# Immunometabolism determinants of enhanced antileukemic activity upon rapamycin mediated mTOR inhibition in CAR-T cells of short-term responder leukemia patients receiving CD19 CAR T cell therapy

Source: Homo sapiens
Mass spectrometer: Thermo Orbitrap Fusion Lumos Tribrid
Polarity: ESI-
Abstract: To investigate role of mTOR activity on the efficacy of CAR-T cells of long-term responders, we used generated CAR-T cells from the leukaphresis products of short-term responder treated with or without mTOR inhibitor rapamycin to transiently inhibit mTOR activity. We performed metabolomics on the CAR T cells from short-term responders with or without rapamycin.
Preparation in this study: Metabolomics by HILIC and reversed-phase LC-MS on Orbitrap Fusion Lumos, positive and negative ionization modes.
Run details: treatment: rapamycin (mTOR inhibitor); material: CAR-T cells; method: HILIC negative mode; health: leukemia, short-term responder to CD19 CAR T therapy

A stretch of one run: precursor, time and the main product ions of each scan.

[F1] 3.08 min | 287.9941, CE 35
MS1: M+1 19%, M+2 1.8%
59.0136 (100)
60.0169 (7)
61.0178 (8)
61.9881 (5)

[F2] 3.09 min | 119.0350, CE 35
59.0136 (100)

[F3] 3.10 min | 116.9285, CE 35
99.9255 (100)
116.9282 (57)

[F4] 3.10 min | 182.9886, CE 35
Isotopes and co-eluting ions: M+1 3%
68.9955 (100)
112.9853 (35)

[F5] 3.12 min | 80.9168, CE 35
80.9166 (100)

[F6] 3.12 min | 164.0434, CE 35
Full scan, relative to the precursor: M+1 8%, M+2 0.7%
92.0584 (100)

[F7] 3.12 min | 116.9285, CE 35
59.0136 (5)
100.9256 (100)

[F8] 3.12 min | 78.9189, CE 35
78.9186 (100)

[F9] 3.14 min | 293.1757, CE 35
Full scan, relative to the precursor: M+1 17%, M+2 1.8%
61.9881 (5)
71.0136 (16)
96.9598 (14)
136.0890 (41)
177.0917 (8)
192.1151 (25)
193.1593 (53)
205.1230 (5)
220.1464 (48)
221.1542 (100)
236.1050 (49)
249.1856 (11)
293.1763 (11)

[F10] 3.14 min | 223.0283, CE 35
59.0135 (39)
59.9670 (6)
74.9905 (100)
78.9186 (71)
80.9166 (60)
93.0011 (62)
100.9334 (5)
123.9017 (6)
125.8994 (6)
149.0093 (39)
150.9886 (5)
206.9962 (6)
223.0281 (76)

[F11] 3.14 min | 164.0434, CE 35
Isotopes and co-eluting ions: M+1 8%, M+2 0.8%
59.9671 (5)
74.9905 (82)
91.0218 (27)
92.0265 (8)
92.0584 (31)
93.0011 (37)
93.0342 (7)
93.0617 (100)
121.0292 (27)
149.0092 (88)

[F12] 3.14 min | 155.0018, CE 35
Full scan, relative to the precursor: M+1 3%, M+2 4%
59.0136 (100)

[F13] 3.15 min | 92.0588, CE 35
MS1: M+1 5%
59.0135 (100)

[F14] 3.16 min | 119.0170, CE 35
59.0136 (100)

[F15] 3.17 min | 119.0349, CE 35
59.0136 (100)

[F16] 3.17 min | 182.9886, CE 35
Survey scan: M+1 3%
68.9955 (100)
112.9853 (35)

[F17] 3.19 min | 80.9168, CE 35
80.9165 (100)

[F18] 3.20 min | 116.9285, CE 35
99.9255 (100)
116.9282 (54)

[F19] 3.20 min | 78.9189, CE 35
78.9186 (100)

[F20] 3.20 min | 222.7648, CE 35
59.0136 (46)
59.9670 (6)
74.9905 (100)
78.9186 (88)
80.9165 (63)
92.0583 (11)
93.0011 (62)
100.9333 (7)
149.0092 (39)
222.7646 (25)

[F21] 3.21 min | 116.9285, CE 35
59.0136 (7)
100.9257 (100)

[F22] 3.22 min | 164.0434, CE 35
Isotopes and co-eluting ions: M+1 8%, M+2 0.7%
92.0584 (100)

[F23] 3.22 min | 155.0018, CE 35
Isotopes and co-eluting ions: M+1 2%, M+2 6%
59.0136 (100)

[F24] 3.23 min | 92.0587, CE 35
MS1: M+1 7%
59.0136 (100)

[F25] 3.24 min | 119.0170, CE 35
59.0136 (100)

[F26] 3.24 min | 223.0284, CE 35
59.0135 (31)
59.9670 (6)
74.9904 (100)
78.9186 (78)
80.9165 (74)
93.0010 (57)
100.9333 (6)
123.9018 (4)
149.0092 (39)
206.9965 (7)
223.0280 (72)

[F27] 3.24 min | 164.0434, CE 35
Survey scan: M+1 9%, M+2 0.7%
41.9982 (5)
74.9905 (88)
91.0218 (23)
92.0264 (7)
92.0584 (29)
93.0011 (43)
93.0343 (7)
93.0617 (100)
121.0291 (21)
149.0092 (87)

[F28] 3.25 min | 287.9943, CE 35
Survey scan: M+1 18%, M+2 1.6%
59.0136 (100)
143.9517 (4)
203.9727 (4)

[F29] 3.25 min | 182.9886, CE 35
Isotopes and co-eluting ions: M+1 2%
68.9955 (100)
112.9853 (36)

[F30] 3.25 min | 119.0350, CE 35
59.0136 (100)

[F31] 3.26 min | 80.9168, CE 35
80.9166 (100)

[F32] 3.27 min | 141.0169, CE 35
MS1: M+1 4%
59.0135 (100)
80.9165 (6)

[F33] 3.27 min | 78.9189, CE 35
78.9186 (100)

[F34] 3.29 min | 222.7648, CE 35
59.0135 (35)
59.9670 (6)
74.9905 (100)
78.9186 (82)
80.9165 (58)
92.0584 (12)
93.0010 (57)
100.9333 (8)
149.0092 (38)
206.9970 (7)
222.7645 (24)

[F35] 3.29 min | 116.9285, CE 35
99.9255 (100)
116.9282 (57)

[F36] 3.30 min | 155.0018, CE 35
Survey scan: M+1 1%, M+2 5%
59.0136 (100)

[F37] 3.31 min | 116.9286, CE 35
59.0136 (6)
100.9256 (100)

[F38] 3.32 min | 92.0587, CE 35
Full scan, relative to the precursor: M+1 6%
59.0136 (100)

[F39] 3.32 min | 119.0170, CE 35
59.0136 (100)

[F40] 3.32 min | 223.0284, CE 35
59.0135 (36)
59.9670 (6)
74.9905 (100)
78.9186 (66)
80.9165 (45)
93.0011 (65)
100.9334 (13)
123.9017 (7)
125.8993 (7)
149.0092 (41)
206.9967 (6)
223.0280 (80)

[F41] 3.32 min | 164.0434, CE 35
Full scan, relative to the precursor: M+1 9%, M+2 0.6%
92.0584 (100)

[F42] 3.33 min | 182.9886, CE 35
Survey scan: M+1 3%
68.9955 (100)
112.9853 (35)

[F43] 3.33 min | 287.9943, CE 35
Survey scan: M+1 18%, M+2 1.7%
59.0136 (100)
143.9517 (4)

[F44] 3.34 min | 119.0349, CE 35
59.0136 (100)

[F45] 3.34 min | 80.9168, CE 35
80.9165 (100)

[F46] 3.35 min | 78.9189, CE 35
78.9186 (100)

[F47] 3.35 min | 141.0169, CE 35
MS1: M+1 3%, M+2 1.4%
59.0136 (100)

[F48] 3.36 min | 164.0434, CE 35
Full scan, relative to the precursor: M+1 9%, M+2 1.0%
74.9905 (86)
91.0218 (24)
92.0265 (7)
92.0584 (30)
93.0011 (42)
93.0344 (7)
93.0617 (93)
121.0292 (23)
149.0092 (100)

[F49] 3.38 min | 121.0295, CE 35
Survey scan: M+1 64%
59.0136 (100)
60.0169 (7)
61.0178 (63)
77.0544 (5)
92.0265 (6)
121.0292 (13)

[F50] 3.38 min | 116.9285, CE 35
99.9255 (100)
116.9282 (56)

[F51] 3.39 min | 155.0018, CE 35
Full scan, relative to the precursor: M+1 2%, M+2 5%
59.0135 (100)

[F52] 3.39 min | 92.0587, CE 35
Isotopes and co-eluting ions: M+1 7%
59.0135 (100)
65.0142 (5)

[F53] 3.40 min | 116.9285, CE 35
59.0136 (5)
100.9256 (100)

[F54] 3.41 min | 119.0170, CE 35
59.0135 (100)

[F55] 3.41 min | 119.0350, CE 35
59.0135 (100)

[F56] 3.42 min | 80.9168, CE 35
80.9165 (100)

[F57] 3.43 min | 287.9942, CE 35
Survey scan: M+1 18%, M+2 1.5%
59.0136 (100)
60.0169 (13)

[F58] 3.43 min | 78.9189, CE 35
78.9186 (100)
78.9588 (1)

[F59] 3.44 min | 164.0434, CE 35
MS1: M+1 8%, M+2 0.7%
92.0584 (100)

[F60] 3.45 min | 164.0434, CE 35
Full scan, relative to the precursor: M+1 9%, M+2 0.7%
74.9905 (82)
91.0218 (22)
92.0265 (10)
92.0584 (38)
93.0011 (43)
93.0342 (9)
93.0618 (90)
121.0292 (17)
149.0092 (100)

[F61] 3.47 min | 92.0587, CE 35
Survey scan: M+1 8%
59.0135 (100)
65.0142 (6)

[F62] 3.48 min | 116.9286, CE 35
99.9255 (100)
116.9282 (56)

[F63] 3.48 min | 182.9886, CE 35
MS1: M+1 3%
68.9955 (100)
112.9853 (36)

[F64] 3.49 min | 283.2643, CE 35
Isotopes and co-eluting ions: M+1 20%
59.0135 (2)
283.2635 (100)

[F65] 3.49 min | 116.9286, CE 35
59.0135 (5)
100.9257 (100)

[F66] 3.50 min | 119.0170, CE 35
59.0136 (100)

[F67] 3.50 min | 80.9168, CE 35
46.4617 (1)
47.2293 (1)
50.7270 (2)
56.8010 (1)
58.7850 (1)
80.9166 (100)

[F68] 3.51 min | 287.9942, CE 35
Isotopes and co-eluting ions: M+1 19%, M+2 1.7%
59.0135 (100)
143.9516 (4)
203.9727 (4)

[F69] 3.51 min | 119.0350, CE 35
59.0136 (100)

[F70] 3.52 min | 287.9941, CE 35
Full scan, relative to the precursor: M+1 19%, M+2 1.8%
59.0136 (100)
60.0169 (12)

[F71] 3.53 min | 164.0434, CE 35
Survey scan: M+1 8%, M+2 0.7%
92.0584 (100)

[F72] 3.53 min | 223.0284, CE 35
59.0136 (36)
59.9671 (5)
74.9905 (100)
93.0011 (60)
100.9334 (16)
123.0925 (4)
123.9018 (18)
125.8995 (14)
149.0092 (39)
206.9970 (6)
223.0280 (74)

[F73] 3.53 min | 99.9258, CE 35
59.0136 (100)

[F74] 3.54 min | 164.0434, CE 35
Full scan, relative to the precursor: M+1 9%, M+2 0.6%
59.9670 (4)
74.9905 (77)
91.0218 (22)
92.0266 (8)
92.0584 (37)
93.0011 (43)
93.0342 (7)
93.0618 (100)
121.0292 (19)
149.0093 (93)

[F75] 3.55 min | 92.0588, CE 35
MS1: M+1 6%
59.0136 (100)

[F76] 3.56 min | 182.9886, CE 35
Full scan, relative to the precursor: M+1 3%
68.9955 (100)
112.9853 (37)

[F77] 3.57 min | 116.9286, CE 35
99.9255 (100)
116.9282 (54)

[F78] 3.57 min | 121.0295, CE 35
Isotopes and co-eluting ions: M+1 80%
59.0135 (100)
60.0169 (8)
61.0178 (59)
77.0543 (5)
92.0264 (6)
121.0291 (12)

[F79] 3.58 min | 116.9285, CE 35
59.0136 (6)
100.9257 (100)

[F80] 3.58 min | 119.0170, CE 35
59.0136 (100)

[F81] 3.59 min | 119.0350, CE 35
59.0136 (100)

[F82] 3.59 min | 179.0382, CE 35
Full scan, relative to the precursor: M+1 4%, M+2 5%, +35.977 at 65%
59.0136 (100)
92.0265 (4)

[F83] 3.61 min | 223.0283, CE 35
59.0135 (38)
59.9671 (4)
74.9905 (100)
93.0011 (55)
100.9333 (18)
123.9018 (15)
125.8994 (13)
149.0093 (39)
223.0281 (90)

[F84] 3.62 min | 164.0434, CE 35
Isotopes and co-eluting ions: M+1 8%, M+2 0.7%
92.0584 (100)

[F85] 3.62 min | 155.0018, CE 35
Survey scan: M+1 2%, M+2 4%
59.0136 (100)

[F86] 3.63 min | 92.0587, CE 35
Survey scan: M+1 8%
59.0136 (100)

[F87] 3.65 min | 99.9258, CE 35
59.0136 (100)

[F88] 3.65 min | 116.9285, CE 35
99.9255 (100)
116.9282 (56)

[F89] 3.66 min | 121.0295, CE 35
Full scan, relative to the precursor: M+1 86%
59.0136 (100)
60.0169 (6)
61.0178 (45)
77.0544 (4)
92.0265 (5)
121.0291 (9)

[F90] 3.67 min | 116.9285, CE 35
59.0136 (7)
100.9257 (100)

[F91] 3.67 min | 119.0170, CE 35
59.0136 (100)
